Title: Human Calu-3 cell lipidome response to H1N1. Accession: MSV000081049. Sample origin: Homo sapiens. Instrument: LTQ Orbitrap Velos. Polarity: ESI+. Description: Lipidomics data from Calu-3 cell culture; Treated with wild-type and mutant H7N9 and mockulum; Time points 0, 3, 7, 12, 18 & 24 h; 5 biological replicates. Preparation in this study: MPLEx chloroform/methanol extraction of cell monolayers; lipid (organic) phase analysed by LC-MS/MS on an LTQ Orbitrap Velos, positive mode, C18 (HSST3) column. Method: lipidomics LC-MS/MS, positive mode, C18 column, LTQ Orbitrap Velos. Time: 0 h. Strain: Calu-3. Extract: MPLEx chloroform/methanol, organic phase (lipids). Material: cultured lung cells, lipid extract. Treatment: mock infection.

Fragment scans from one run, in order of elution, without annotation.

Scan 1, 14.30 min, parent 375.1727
263.0468 / 48, 319.1093 / 100, 375.1719 / 54

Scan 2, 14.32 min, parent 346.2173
174.1696 / 14, 207.0907 / 65, 232.8498 / 12, 257.2709 / 15, 260.7672 / 6, 268.1815 / 9, 285.9156 / 10, 288.2229 / 10, 290.1459 / 12, 301.9244 / 5, 309.9727 / 7, 311.1686 / 76, 328.2784 / 100

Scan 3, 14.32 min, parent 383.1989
91.0546 / 3, 95.0858 / 3, 105.0336 / 5, 109.1010 / 3, 115.0528 / 2, 117.0696 / 3, 124.0919 / 2, 135.1090 / 2, 140.0072 / 2, 155.1084 / 2, 166.1088 / 2, 263.1052 / 4, 365.3169 / 2, 375.1375 / 2, 383.1976 / 100

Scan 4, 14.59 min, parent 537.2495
149.0450 / 100, 150.0439 / 24, 167.0554 / 22, 221.0848 / 13, 222.0832 / 6, 239.0949 / 6, 281.0510 / 73, 282.0513 / 74, 299.0618 / 75, 300.0625 / 84, 341.0118 / 6, 342.0208 / 8, 344.9775 / 24, 345.9770 / 36, 360.0296 / 12, 415.0408 / 7, 416.0363 / 30, 419.8549 / 14

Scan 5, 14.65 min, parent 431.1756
215.1435 / 14, 241.1977 / 13, 243.0516 / 7, 271.1605 / 31, 279.0804 / 14, 318.9741 / 21, 320.8239 / 12, 335.1422 / 100, 353.2186 / 9, 375.0836 / 93

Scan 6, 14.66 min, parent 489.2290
247.0080 / 3, 250.1528 / 6, 317.8413 / 3, 355.2913 / 6, 370.2517 / 3, 373.2687 / 4, 377.1850 / 4, 429.3090 / 9, 431.2798 / 8, 432.2839 / 34, 433.1713 / 100, 443.1732 / 28, 444.2196 / 3, 445.2600 / 3, 453.3185 / 7, 457.2950 / 7, 471.2476 / 16, 472.1813 / 7

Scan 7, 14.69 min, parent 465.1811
331.1255 / 4, 387.1502 / 67, 409.0873 / 22, 433.1390 / 100

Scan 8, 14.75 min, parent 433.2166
98.9843 / 100, 105.0337 / 15, 115.0544 / 5, 117.0101 / 7, 147.0207 / 3, 147.1167 / 5, 193.1011 / 61, 208.9531 / 12, 210.9502 / 18, 244.9972 / 7, 321.0285 / 9, 377.0903 / 17

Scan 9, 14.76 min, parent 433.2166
105.0292 / 35, 193.0660 / 8, 208.9186 / 6, 210.8936 / 7, 215.1306 / 3, 279.0914 / 4, 309.1573 / 39, 313.1365 / 12, 318.9190 / 10, 320.8733 / 96, 321.9636 / 5, 322.8775 / 61, 335.2270 / 6, 337.1813 / 16, 375.9474 / 4, 377.0886 / 30, 397.2230 / 3, 415.1944 / 100

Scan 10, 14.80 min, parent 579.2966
117.0102 / 77, 122.0713 / 4, 145.1009 / 4, 184.0748 / 4, 331.1304 / 37, 337.0246 / 7, 359.0804 / 12, 369.1807 / 8, 377.0924 / 16, 387.1930 / 66, 393.0871 / 6, 409.1182 / 17, 415.1425 / 7, 433.1542 / 100, 465.1802 / 92, 493.0959 / 5, 515.3460 / 7, 523.1622 / 22

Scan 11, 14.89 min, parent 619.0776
341.3756 / 6, 447.3539 / 10, 451.4788 / 8, 478.3651 / 5, 484.2875 / 4, 490.1948 / 5, 530.3560 / 4, 534.2182 / 9, 556.1332 / 5, 558.6840 / 12, 559.3170 / 21, 560.3199 / 9, 561.0978 / 4, 573.3961 / 45, 574.3794 / 4, 577.2448 / 5, 589.2233 / 6, 601.0821 / 100

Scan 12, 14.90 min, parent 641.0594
187.2107 / 35, 191.2455 / 29, 258.0235 / 35, 264.1561 / 32, 343.2221 / 100, 349.8525 / 37, 476.0372 / 39, 522.4745 / 35, 523.1898 / 40, 527.1024 / 78, 641.0548 / 44

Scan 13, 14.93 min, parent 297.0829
181.1503 / 5, 193.1007 / 3, 205.1413 / 4, 219.0736 / 34, 261.2096 / 6, 279.2002 / 100, 281.0274 / 32

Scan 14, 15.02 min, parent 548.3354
183.9606 / 100, 530.3659 / 26, 531.3657 / 57

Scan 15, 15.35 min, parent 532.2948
389.2593 / 21, 390.2942 / 19, 391.2458 / 100, 431.2061 / 4, 487.3132 / 18

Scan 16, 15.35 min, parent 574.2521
167.9797 / 30, 176.9920 / 5, 184.0732 / 51, 185.0769 / 14, 185.9902 / 7, 186.0775 / 7, 463.2219 / 100, 485.2038 / 10, 506.2644 / 6, 528.2460 / 63, 531.2078 / 7, 574.2510 / 85

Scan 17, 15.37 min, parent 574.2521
167.8868 / 3, 183.9908 / 27, 185.0450 / 6, 463.2555 / 19, 464.2195 / 4, 506.3293 / 28, 507.3784 / 5, 528.2706 / 100, 529.2649 / 30, 531.2261 / 4, 556.3717 / 6, 557.2879 / 3, 574.2546 / 90

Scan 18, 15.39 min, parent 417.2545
222.9043 / 7, 283.2724 / 8, 297.2039 / 25, 305.2206 / 11, 329.0627 / 9, 343.2009 / 10, 357.1584 / 14, 359.2054 / 7, 361.1261 / 23, 371.2968 / 5, 372.4416 / 19, 373.4621 / 6, 375.2999 / 7, 381.4151 / 5, 399.2161 / 100, 400.2420 / 17, 401.1327 / 6, 408.4816 / 7

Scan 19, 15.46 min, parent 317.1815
117.0046 / 94, 118.0046 / 100, 118.9659 / 28, 122.0905 / 3, 193.1145 / 6, 194.0195 / 21, 195.0509 / 21, 196.0769 / 10, 197.1127 / 7, 299.1394 / 24

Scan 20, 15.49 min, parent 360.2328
225.1513 / 32, 238.1045 / 10, 253.0618 / 20, 255.2235 / 11, 256.1943 / 77, 272.1801 / 10, 280.9632 / 20, 282.2803 / 22, 298.0791 / 9, 300.2547 / 10, 304.2191 / 12, 315.2321 / 68, 318.8017 / 16, 325.2141 / 54, 342.2724 / 92, 343.1520 / 100, 344.0598 / 13, 353.0692 / 11

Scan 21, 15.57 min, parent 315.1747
117.0019 / 100, 120.9654 / 4, 192.9996 / 20, 194.9836 / 7, 297.2033 / 14

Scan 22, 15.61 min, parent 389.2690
103.0830 / 25, 117.1530 / 7, 121.1164 / 7, 131.0446 / 6, 157.1171 / 9, 175.1859 / 15, 187.1564 / 11, 203.1941 / 33, 225.2784 / 11, 241.2504 / 10, 247.2548 / 6, 269.2704 / 100, 270.3379 / 11, 271.2592 / 9, 297.3413 / 7, 325.3629 / 9, 371.2197 / 26, 372.2594 / 7

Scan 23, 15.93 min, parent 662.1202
170.0002 / 34, 198.0861 / 100, 481.2871 / 6, 482.7034 / 7, 483.4020 / 8, 528.7137 / 6, 542.2930 / 8, 577.1197 / 15, 588.3844 / 4, 599.1171 / 4, 600.3732 / 4, 601.9823 / 13, 617.6049 / 8, 618.2620 / 9, 643.5181 / 14, 644.4556 / 25, 652.1473 / 4, 653.4827 / 5

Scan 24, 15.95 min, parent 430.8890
208.8817 / 10, 210.9376 / 3, 311.2463 / 9, 318.9089 / 51, 320.8770 / 100, 375.1204 / 6, 413.2632 / 6

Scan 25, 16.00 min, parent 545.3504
184.0584 / 14, 390.2129 / 7, 425.2209 / 12, 433.2473 / 13, 457.1525 / 8, 460.2814 / 8, 485.1430 / 44, 486.6820 / 10, 487.4468 / 8, 501.1426 / 22, 502.2910 / 12, 509.1584 / 15, 510.2525 / 11, 513.4462 / 8, 517.9831 / 7, 527.3162 / 100, 528.1596 / 30, 536.6555 / 14

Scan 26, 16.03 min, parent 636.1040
473.8431 / 3, 546.3738 / 3, 551.3823 / 11, 572.7675 / 4, 575.0941 / 6, 575.9872 / 9, 577.1969 / 8, 579.4034 / 5, 580.3316 / 17, 591.5400 / 4, 593.5482 / 5, 599.8515 / 3, 601.0911 / 51, 617.5003 / 23, 618.6398 / 100, 619.7000 / 5, 627.4320 / 8

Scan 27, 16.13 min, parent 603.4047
438.0498 / 3, 457.2674 / 4, 518.3609 / 32, 527.0184 / 3, 539.9943 / 4, 543.0450 / 9, 545.3096 / 100, 572.9089 / 6, 575.2299 / 9, 585.2477 / 15, 586.2141 / 7, 594.3115 / 7

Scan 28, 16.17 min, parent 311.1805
105.0832 / 11, 131.0429 / 3, 151.0396 / 4, 167.0231 / 14, 181.0780 / 10, 193.0678 / 6, 205.0548 / 25, 207.0556 / 21, 219.0633 / 10, 233.0821 / 100, 293.2024 / 11

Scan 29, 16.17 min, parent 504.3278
95.0857 / 5, 108.0446 / 6, 109.1012 / 3, 233.0941 / 5, 234.0969 / 5, 251.1041 / 18, 252.1074 / 11, 297.0647 / 11, 298.0684 / 7, 363.2894 / 100, 375.1718 / 7, 431.2342 / 4

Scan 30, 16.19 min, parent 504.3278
297.0527 / 7, 297.9860 / 4, 363.2344 / 100, 486.2741 / 13, 487.2699 / 94

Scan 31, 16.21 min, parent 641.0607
484.2274 / 8, 511.6944 / 10, 520.7933 / 8, 521.4359 / 10, 528.4360 / 8, 581.2104 / 17, 582.7556 / 17, 583.4462 / 23, 584.3667 / 100, 585.3057 / 37, 594.3646 / 8, 595.2844 / 20, 596.7050 / 11, 605.0943 / 16, 609.3914 / 9, 622.3639 / 27, 623.4424 / 40, 624.3759 / 9

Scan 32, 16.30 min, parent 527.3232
191.0998 / 43, 398.1107 / 48, 454.1467 / 44, 471.2362 / 3, 484.3214 / 5, 508.7485 / 4, 510.2285 / 100

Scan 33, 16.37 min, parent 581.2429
147.1165 / 3, 239.0471 / 6, 337.0234 / 18, 393.0860 / 26, 469.1176 / 27, 525.1799 / 100, 581.2418 / 49

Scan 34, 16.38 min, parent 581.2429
521.2342 / 5, 525.1895 / 100, 526.1981 / 8, 537.3497 / 5, 538.2922 / 4, 562.5471 / 4, 563.3416 / 14, 564.3700 / 9, 572.3142 / 3

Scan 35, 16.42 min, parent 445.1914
159.0794 / 5, 215.0832 / 12, 241.1222 / 24, 243.0861 / 3, 271.1548 / 38, 279.0484 / 13, 325.0996 / 4, 333.0246 / 19, 335.1179 / 70, 353.1093 / 8, 389.0973 / 100, 427.2604 / 9

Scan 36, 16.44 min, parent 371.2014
129.0205 / 7, 146.9922 / 6, 197.0250 / 4, 199.0276 / 7, 205.0398 / 7, 211.0195 / 5, 213.0876 / 3, 227.0240 / 7, 241.1890 / 7, 259.0947 / 28, 301.0787 / 11, 313.0858 / 9, 315.1119 / 100, 328.9926 / 8, 353.1438 / 12, 354.4285 / 7, 355.0854 / 16

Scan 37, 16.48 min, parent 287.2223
176.9791 / 100, 187.0338 / 4, 204.9700 / 4, 209.1359 / 4, 222.9140 / 3, 225.0016 / 5, 227.0037 / 8, 241.1757 / 3, 245.0112 / 5, 255.1176 / 5, 259.1276 / 5, 269.1095 / 36, 270.0890 / 6, 280.0654 / 3

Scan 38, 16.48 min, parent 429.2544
98.9843 / 100, 149.0448 / 4, 208.9530 / 26, 309.1277 / 8, 323.1427 / 5, 341.0179 / 6, 359.0280 / 9, 361.9629 / 3, 371.9573 / 3, 412.2639 / 6

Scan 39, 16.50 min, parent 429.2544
208.9178 / 9, 309.0461 / 10, 318.8819 / 100, 323.1087 / 4, 340.9679 / 13, 411.2024 / 5

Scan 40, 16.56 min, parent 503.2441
281.0320 / 7, 358.9558 / 6, 362.3203 / 37, 367.4128 / 6, 383.3818 / 6, 418.2230 / 9, 419.0510 / 4, 442.9862 / 12, 444.3513 / 4, 445.1629 / 6, 447.1913 / 6, 459.0592 / 8, 459.9966 / 4, 461.3379 / 4, 467.0711 / 4, 485.3681 / 39, 486.3980 / 100, 494.8872 / 9

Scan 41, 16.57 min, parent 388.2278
133.0858 / 7, 223.0519 / 7, 255.2323 / 16, 269.2474 / 100, 333.0659 / 3

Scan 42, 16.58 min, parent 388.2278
222.9974 / 3, 255.2808 / 18, 269.2296 / 100, 314.1935 / 4, 315.2274 / 6, 332.1869 / 5, 333.0814 / 11, 370.2995 / 12, 371.2047 / 31

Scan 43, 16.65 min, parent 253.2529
111.1497 / 3, 165.1574 / 5, 169.1213 / 5, 174.8951 / 12, 177.0514 / 10, 179.1688 / 4, 193.0032 / 26, 195.0047 / 44, 197.1565 / 6, 207.1921 / 18, 211.0188 / 57, 211.8644 / 3, 217.2192 / 21, 235.1415 / 100

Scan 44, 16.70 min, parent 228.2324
68.9667 / 4, 82.0232 / 3, 100.0943 / 12, 128.0708 / 54, 137.1100 / 4, 144.1825 / 19, 158.1068 / 17, 160.1587 / 4, 168.1682 / 21, 172.0691 / 4, 183.9800 / 8, 185.8925 / 13, 191.1751 / 14, 193.1992 / 36, 200.8104 / 7, 210.2682 / 100, 211.1543 / 60

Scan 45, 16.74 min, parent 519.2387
366.9105 / 6, 383.1628 / 5, 399.3475 / 9, 434.0510 / 10, 435.0336 / 5, 457.1977 / 5, 459.2480 / 32, 460.2505 / 100, 461.2545 / 17, 463.2726 / 20, 475.0726 / 18, 483.1509 / 5, 500.7302 / 11, 501.3647 / 38, 502.2681 / 26, 503.2135 / 5, 507.7579 / 5, 510.9944 / 12

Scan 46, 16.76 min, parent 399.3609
199.0331 / 11, 255.2321 / 8, 296.2905 / 100, 299.1494 / 82, 381.3015 / 5

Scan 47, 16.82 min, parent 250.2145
94.0171 / 1, 95.0492 / 5, 126.1608 / 1, 135.8985 / 2, 153.0699 / 19, 164.9217 / 2, 176.8937 / 2, 204.1301 / 2, 223.9767 / 9, 233.0358 / 15, 241.9872 / 22, 250.2139 / 100

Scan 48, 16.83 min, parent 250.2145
105.0711 / 9, 129.1640 / 6, 132.1014 / 7, 162.0709 / 5, 168.1756 / 3, 177.0911 / 13, 188.2426 / 3, 204.2139 / 10, 208.1399 / 49, 209.8802 / 4, 214.2007 / 17, 221.0931 / 11, 222.2621 / 8, 232.1661 / 100, 233.1275 / 32

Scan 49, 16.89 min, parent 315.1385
105.0524 / 11, 117.0067 / 86, 129.0540 / 10, 187.0240 / 8, 193.1462 / 15, 195.1063 / 7, 197.0662 / 11, 199.0292 / 7, 204.9971 / 6, 211.0591 / 6, 219.1004 / 4, 237.0213 / 29, 269.1005 / 4, 297.0563 / 100, 298.1609 / 4

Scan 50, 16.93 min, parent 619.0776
155.0382 / 6, 573.0817 / 48, 601.0905 / 100

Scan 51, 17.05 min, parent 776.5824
184.0391 / 12, 263.3237 / 8, 388.2481 / 13, 516.3610 / 40, 526.4153 / 10, 591.5862 / 100, 678.7172 / 9, 691.4182 / 12, 703.1774 / 14, 716.3674 / 38, 717.2573 / 12, 718.3539 / 8, 733.4615 / 17, 734.2549 / 8, 745.8534 / 14, 758.5089 / 83, 759.7538 / 35, 760.5842 / 10

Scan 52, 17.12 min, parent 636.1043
575.3455 / 3, 577.2399 / 4, 591.7799 / 4, 617.7502 / 4, 619.0267 / 100

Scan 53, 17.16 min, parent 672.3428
184.0201 / 6, 286.2440 / 3, 445.0501 / 3, 473.3258 / 4, 552.2972 / 6, 574.3818 / 6, 587.5142 / 8, 609.3072 / 5, 612.3323 / 14, 616.3979 / 3, 617.3235 / 3, 626.2998 / 4, 628.1106 / 11, 640.4017 / 5, 654.2546 / 14, 655.3925 / 100

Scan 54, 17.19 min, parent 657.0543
92.9250 / 2, 133.0860 / 3, 343.1534 / 2, 343.6675 / 2, 363.1735 / 5, 364.1750 / 6, 375.7261 / 2, 410.1164 / 2, 472.7554 / 2, 488.9800 / 2, 543.1917 / 4, 544.1965 / 14, 545.1976 / 8, 557.1050 / 2, 600.2565 / 13, 601.2586 / 11, 605.0579 / 2, 657.0535 / 100

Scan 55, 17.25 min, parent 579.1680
117.0101 / 100, 118.0134 / 19, 184.0729 / 6, 279.1146 / 5, 434.1573 / 7, 550.1595 / 11, 579.1679 / 3

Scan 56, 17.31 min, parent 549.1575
184.0438 / 45, 309.1798 / 12, 325.1276 / 10, 429.2548 / 12, 433.2661 / 17, 443.3357 / 10, 461.0733 / 11, 463.4250 / 11, 473.5683 / 8, 488.1839 / 10, 489.2740 / 21, 491.1360 / 14, 493.1853 / 22, 513.1585 / 8, 530.2967 / 17, 531.3116 / 91, 532.1868 / 100, 540.5115 / 29

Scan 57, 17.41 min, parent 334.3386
91.0544 / 14, 92.0577 / 11, 93.0610 / 2, 240.2685 / 5, 241.2720 / 21, 242.2752 / 16, 334.3378 / 100

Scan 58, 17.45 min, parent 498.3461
184.1145 / 14, 185.0663 / 7, 186.1296 / 6, 478.5163 / 3, 480.3055 / 100

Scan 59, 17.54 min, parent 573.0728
184.0338 / 100, 185.0016 / 6, 373.2636 / 4, 453.4325 / 4, 487.3770 / 4, 511.2102 / 4, 512.3812 / 5, 513.2260 / 5, 517.1317 / 5, 527.3574 / 3, 529.3043 / 4, 537.0914 / 5, 543.2264 / 4, 546.7360 / 4, 554.3859 / 78, 555.4159 / 63, 556.5143 / 7

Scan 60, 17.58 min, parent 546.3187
104.1071 / 4, 133.0860 / 4, 146.9817 / 100, 184.0731 / 14, 291.2317 / 3, 341.2688 / 23, 363.2500 / 6, 441.2375 / 19, 478.3293 / 3, 487.2395 / 43, 500.3109 / 5, 546.3131 / 24

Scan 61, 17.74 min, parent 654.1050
314.1178 / 14, 431.5245 / 16, 479.4356 / 16, 539.0469 / 44, 567.3846 / 24, 592.3849 / 17, 593.4307 / 67, 595.5997 / 25, 596.4052 / 16, 597.3757 / 34, 598.2689 / 30, 610.2536 / 33, 617.4809 / 18, 621.4133 / 26, 635.3879 / 45, 636.3809 / 100, 637.2933 / 50, 645.2402 / 65

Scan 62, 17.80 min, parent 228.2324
110.0980 / 18, 114.1418 / 21, 125.1697 / 6, 128.0527 / 20, 130.1216 / 5, 140.0535 / 8, 166.1009 / 16, 166.8796 / 5, 168.1715 / 7, 169.0867 / 26, 170.0768 / 7, 172.1297 / 6, 174.9733 / 4, 182.0627 / 6, 185.1356 / 10, 186.0368 / 4, 210.1780 / 100

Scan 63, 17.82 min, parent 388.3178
125.0496 / 4, 203.1923 / 4, 258.1544 / 4, 269.2011 / 100, 316.2132 / 5, 328.2285 / 11, 332.1787 / 3, 344.2401 / 3, 367.9342 / 4, 370.1531 / 30, 371.2887 / 20, 379.0591 / 4

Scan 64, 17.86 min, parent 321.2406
148.9502 / 5, 163.0385 / 10, 203.2013 / 4, 209.0042 / 8, 210.8455 / 14, 217.1086 / 5, 243.1840 / 12, 255.0902 / 3, 257.2305 / 4, 261.1974 / 7, 263.1609 / 4, 265.1630 / 3, 285.1655 / 3, 289.2181 / 3, 293.1974 / 8, 303.2111 / 47, 304.0867 / 7, 321.2402 / 100

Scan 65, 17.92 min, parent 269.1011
109.1301 / 5, 137.0889 / 6, 151.0961 / 5, 153.1390 / 3, 177.1712 / 3, 181.1569 / 3, 209.1275 / 6, 223.2466 / 6, 227.2415 / 5, 233.2228 / 32, 237.2092 / 5, 251.1781 / 100

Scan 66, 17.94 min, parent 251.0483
117.1408 / 6, 123.1397 / 11, 135.0822 / 7, 137.1218 / 4, 145.1557 / 12, 155.1486 / 8, 159.1821 / 4, 163.1587 / 10, 175.0288 / 47, 177.1421 / 6, 181.1181 / 11, 191.2203 / 6, 193.1511 / 10, 206.0951 / 4, 209.0308 / 5, 215.1426 / 22, 232.1809 / 6, 233.1491 / 100

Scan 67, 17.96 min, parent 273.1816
113.1513 / 21, 121.1111 / 15, 158.9533 / 11, 181.9389 / 12, 182.9188 / 7, 186.2319 / 48, 203.1313 / 6, 215.1435 / 30, 228.1519 / 86, 229.0176 / 7, 237.1147 / 20, 243.1767 / 29, 255.1939 / 100, 258.0089 / 29, 260.1814 / 22

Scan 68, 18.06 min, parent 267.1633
109.1096 / 6, 123.0957 / 11, 147.0634 / 39, 151.1581 / 6, 154.9928 / 5, 169.0847 / 23, 185.0129 / 5, 189.2163 / 13, 195.1906 / 7, 203.0703 / 7, 207.1862 / 27, 208.9893 / 28, 211.1065 / 35, 221.1786 / 13, 225.1078 / 15, 239.1229 / 9, 249.2514 / 100, 250.1142 / 9

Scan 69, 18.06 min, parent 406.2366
120.9820 / 10, 137.0009 / 36, 138.9927 / 13, 162.0087 / 89, 163.0039 / 24, 178.0273 / 100, 179.0350 / 48

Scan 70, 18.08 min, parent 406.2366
133.1074 / 19, 146.9205 / 45, 178.1428 / 80, 179.0043 / 20, 182.0583 / 18, 196.7870 / 24, 309.8201 / 45, 324.2140 / 36, 346.3725 / 44, 347.1372 / 18, 348.2252 / 23, 351.6752 / 78, 360.2784 / 18, 365.4008 / 16, 387.3061 / 68, 388.1856 / 100, 389.3564 / 16, 394.0645 / 15

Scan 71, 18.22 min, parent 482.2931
339.3799 / 10, 340.2874 / 8, 341.2651 / 100, 464.3276 / 8, 465.3628 / 13

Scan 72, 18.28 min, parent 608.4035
184.1220 / 13, 268.0962 / 3, 370.2693 / 2, 435.2022 / 2, 463.2486 / 6, 475.3545 / 3, 477.3407 / 3, 488.3653 / 3, 503.7706 / 2, 513.0459 / 2, 547.1724 / 4, 552.1154 / 2, 564.1340 / 4, 570.5251 / 2, 578.2111 / 3, 590.4659 / 12, 591.4128 / 5, 608.3990 / 100

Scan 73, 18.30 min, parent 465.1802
258.9359 / 8, 387.1266 / 62, 409.0811 / 56, 433.0952 / 100, 446.2853 / 4, 447.2671 / 9

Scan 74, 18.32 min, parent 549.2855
184.1279 / 35, 208.0310 / 10, 251.1732 / 10, 341.2391 / 10, 443.4340 / 12, 444.3016 / 39, 462.2001 / 49, 463.9744 / 12, 469.2602 / 9, 493.2637 / 11, 503.3776 / 10, 504.4014 / 14, 505.2874 / 13, 519.1822 / 10, 523.0006 / 8, 531.3052 / 100, 532.3989 / 10, 540.2524 / 12
